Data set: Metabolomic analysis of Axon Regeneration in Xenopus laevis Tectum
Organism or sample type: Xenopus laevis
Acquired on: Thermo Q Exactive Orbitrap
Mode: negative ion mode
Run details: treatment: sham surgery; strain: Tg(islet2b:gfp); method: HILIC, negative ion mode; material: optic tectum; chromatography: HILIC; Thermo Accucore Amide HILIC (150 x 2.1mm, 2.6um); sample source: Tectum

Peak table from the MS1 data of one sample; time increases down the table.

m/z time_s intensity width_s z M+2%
203.7987 789 6.2e3 4 - -
177.8442 789 5.9e3 4 - -
119.9460 789 5.8e3 6 - -
421.2273 789 5.3e3 4 - -
383.1576 789 5.1e3 7 - -
94.9894 789 5.0e3 4 - -
107.9927 789 5.0e3 5 - -
136.8610 789 4.8e3 6 - -
129.9748 789 4.5e3 4 - -
116.9275 789 4.2e3 7 - -
173.0845 789 4.1e3 5 - -
250.1119 789 4.0e3 4 - -
194.9883 789 4.0e3 6 - -
228.9940 789 3.9e3 4 - -
166.8325 789 3.7e3 13 - -
118.0000 789 2.9e3 8 - -
170.9436 789 2.8e3 6 - -
199.0352 789 2.8e3 9 - -
169.8330 789 2.3e3 7 - -
138.8592 789 2.3e3 6 - -
325.1849 789 2.0e3 14 - -
179.9022 789 1.9e3 3 - -
789.5380 789 1.5e3 9 - -
213.9702 789 1.3e3 10 - -
789.5978 793 1.4e3 7 - -
193.8152 794 2.2e4 3 - -
92.0059 794 2.1e4 4 - -
205.8394 794 2.1e4 4 - -
221.8522 794 1.9e4 4 - -
219.8552 794 1.8e4 4 - -
128.9587 794 1.3e4 4 - -
92.9268 794 1.0e4 4 - -
180.9725 794 1.0e4 6 - -
94.9894 794 9.6e3 5 - -
94.9239 794 9.1e3 9 - -
93.0067 794 8.5e3 6 - -
107.9928 794 8.3e3 4 - -
162.8416 794 4.8e3 3 - -
163.8387 794 2.3e3 5 - -
87.7292 794 2.0e3 18 - -
